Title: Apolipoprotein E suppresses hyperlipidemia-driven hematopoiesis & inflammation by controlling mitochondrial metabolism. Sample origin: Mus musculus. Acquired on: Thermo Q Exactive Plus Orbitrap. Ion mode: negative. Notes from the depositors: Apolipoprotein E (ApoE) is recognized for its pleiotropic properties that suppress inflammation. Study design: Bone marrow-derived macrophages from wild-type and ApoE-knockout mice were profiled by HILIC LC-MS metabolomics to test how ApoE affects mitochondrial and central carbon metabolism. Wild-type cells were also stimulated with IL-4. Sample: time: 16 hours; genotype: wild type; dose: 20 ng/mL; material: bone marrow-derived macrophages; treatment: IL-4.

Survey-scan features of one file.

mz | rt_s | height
287.114 | 493 | 8.8e4
215.165 | 493 | 6.9e4
253.145 | 493 | 6.0e4
118.970 | 494 | 1.0e6
176.093 | 494 | 2.3e5
215.020 | 494 | 1.3e5
154.046 | 494 | 1.2e5
167.837 | 494 | 1.0e5
231.124 | 494 | 9.4e4
188.982 | 494 | 8.0e4
169.973 | 494 | 6.3e4
89.057 | 496 | 2.3e5
175.025 | 496 | 1.7e5
114.936 | 496 | 1.1e5
100.004 | 496 | 8.6e4
77.015 | 496 | 6.7e4
96.009 | 496 | 6.7e4
110.025 | 498 | 1.3e5
92.035 | 499 | 9.3e5
89.028 | 499 | 3.7e5
112.923 | 499 | 3.0e5
114.921 | 499 | 1.2e5
120.035 | 499 | 1.1e5
230.031 | 499 | 8.0e4
156.913 | 501 | 1.0e6
158.910 | 501 | 6.0e5
164.072 | 501 | 5.0e5
143.072 | 501 | 2.9e5
157.087 | 501 | 2.9e5
125.900 | 501 | 2.0e5
112.041 | 501 | 1.7e5
223.020 | 501 | 1.5e5
367.106 | 501 | 1.4e5
297.869 | 501 | 1.1e5
261.893 | 501 | 8.7e4
205.053 | 501 | 6.3e4
311.958 | 501 | 5.8e4
141.080 | 501 | 5.3e4
215.044 | 503 | 4.4e5
215.025 | 503 | 3.3e5
